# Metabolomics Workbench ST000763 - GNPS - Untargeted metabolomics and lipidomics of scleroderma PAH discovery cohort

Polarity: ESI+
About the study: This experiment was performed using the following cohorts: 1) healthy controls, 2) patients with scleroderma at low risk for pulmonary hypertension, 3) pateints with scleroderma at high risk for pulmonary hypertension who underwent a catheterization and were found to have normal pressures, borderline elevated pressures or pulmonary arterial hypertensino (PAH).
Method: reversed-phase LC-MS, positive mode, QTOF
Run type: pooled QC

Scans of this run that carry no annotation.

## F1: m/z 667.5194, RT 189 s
strong (>30%): 309.2104 667.5187
medium (5-30%): 323.2264 383.2446 607.5015
weak (<5%): 88.0771 365.2350 607.4243 665.3766

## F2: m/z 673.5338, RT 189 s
strong (>30%): 329.2436 673.5344
medium (5-30%): 367.2836 389.2613
weak (<5%): 137.0176 328.1954 613.4116 613.4983 635.4468

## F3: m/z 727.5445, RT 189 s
strong (>30%): 667.5205
medium (5-30%): 309.2102 323.2252 383.2473 443.2684 607.5057 727.5394
weak (<5%): 544.4035

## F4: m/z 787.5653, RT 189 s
strong (>30%): 443.2669 787.5639
medium (5-30%): 309.2094 383.2452 401.2617 503.1906 635.4944 653.4918 667.5156 727.4733 727.5438
weak (<5%): 184.0728 401.2511 429.1671 443.3463 653.5263 667.5441 770.3822

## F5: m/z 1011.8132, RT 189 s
strong (>30%): 667.5191 1011.8099
medium (5-30%): 727.5349
weak (<5%): 309.2099 383.2552 401.2533 635.4865 653.4857 653.5128 951.6401 951.7573

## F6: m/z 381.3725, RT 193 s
strong (>30%): 154.9308 172.9409 172.9516 252.1351 260.9542 282.1755 321.2158 323.2191 381.3737
medium (5-30%): 84.0819 100.1082 112.9233 143.1505 210.0913 214.9853 238.0894 260.9273

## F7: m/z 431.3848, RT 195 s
strong (>30%): 161.0366 431.3849
medium (5-30%): 85.0693 149.0360 225.0074 283.0574
weak (<5%): 59.0659 95.0846 100.1107 101.1166 243.0212 343.0154

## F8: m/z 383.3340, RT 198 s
strong (>30%): 323.2284
medium (5-30%): 100.1170 127.0854 172.9827 284.3000 325.2945 365.3216
weak (<5%): 81.0694 174.9224 216.9706 284.1553

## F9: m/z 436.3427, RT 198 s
strong (>30%): 149.0222 391.2834 436.3392
medium (5-30%): 167.0307 167.0381 343.0165
weak (<5%): 279.1715 311.1679 316.0079

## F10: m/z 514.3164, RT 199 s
strong (>30%): 514.3234
medium (5-30%): 100.1155 415.2132
weak (<5%): 100.1106 119.0839 415.1984

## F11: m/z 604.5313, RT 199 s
strong (>30%): 100.1117 184.0662 544.2391 587.3132 587.3788
medium (5-30%): 74.0988 88.1165

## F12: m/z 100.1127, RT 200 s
strong (>30%): 55.0574 83.0874 100.1143
weak (<5%): 53.0418

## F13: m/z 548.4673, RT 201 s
strong (>30%): 119.0849 531.2775
medium (5-30%): 133.0685 251.1991 263.1305 397.2038 531.4446
weak (<5%): 100.1103 149.1304 167.1024 173.0976 263.1200 279.2432 307.1190 411.1807

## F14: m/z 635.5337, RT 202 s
strong (>30%): 635.5334
medium (5-30%): 59.0615 337.1970 355.2160
weak (<5%): 618.3243

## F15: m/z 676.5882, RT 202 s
strong (>30%): 616.1779 676.5899
medium (5-30%): 100.1129 616.4274
weak (<5%): 83.0863 101.1049 184.0694 557.1729 559.4673 577.4788 616.2172

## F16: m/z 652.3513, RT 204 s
strong (>30%): 652.3602
medium (5-30%): 88.0771 88.0868 88.1140
weak (<5%): 100.1162

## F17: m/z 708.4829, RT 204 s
strong (>30%): 708.4886
medium (5-30%): 184.0719
weak (<5%): 143.1548 623.4120 645.4344 691.3608

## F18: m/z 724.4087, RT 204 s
strong (>30%): 88.0770 88.1117

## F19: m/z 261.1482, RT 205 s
strong (>30%): 98.9770 139.0040 140.0037 160.0338 200.0639
medium (5-30%): 98.0963 99.9808 160.0019 201.0243 261.1474

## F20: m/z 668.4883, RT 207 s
strong (>30%): 668.4910
medium (5-30%): 100.1111 119.0870 273.2614 569.3384 569.3720
weak (<5%): 83.0889 88.0768 595.2831 651.3171

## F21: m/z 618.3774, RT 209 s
strong (>30%): 88.1136 531.2735
medium (5-30%): 88.0767 119.0879 493.0605 500.1593 559.1871 583.1110 600.1866
weak (<5%): 100.1079 133.0632 307.1107 397.2004 601.1050

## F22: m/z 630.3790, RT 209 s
strong (>30%): 531.2771 630.3784
medium (5-30%): 100.1134 119.0861 397.2016
weak (<5%): 83.0880 133.0643 199.1093 235.1458 243.1021 263.1294 307.1232 411.1846 513.2662

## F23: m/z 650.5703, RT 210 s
strong (>30%): 650.5790
medium (5-30%): 59.0630 100.1138 184.0735 413.2596 533.3903 555.0462 590.3845 590.4038
weak (<5%): 88.1135 174.0984 477.0061

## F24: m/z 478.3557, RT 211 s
strong (>30%): 88.0770 88.1133 478.3525
medium (5-30%): 391.2862 459.0998 461.1035
weak (<5%): 163.0188 281.0570 295.0612 341.0605

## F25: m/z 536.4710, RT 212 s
strong (>30%): 100.1140 281.0450 536.4719
medium (5-30%): 104.1065 184.0687 364.3461 395.3483 399.0495 413.0948 437.3464 437.3671 518.4337 519.3966

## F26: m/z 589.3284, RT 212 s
strong (>30%): 589.3234
medium (5-30%): 59.0643 416.0392 481.0963 494.0875 527.3088 554.0710
weak (<5%): 59.0590 135.0591 136.0618 327.9669 355.0643

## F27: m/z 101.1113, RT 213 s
strong (>30%): 101.1125
medium (5-30%): 55.0569 56.0603 59.0627 84.0905
weak (<5%): 53.0445 54.0473 58.8879 83.0893

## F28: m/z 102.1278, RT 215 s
strong (>30%): 60.0475 102.1296
medium (5-30%): 58.0690 60.0831 74.1004
weak (<5%): 56.0603 57.0639 72.0802

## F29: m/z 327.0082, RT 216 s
strong (>30%): 98.9842 152.0629 174.9929 250.9968
medium (5-30%): 153.0702 168.0536

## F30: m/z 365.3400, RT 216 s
strong (>30%): 109.1041 180.0774 181.0646 264.1349 266.1205 281.1702 305.0611
medium (5-30%): 84.0808 222.0856
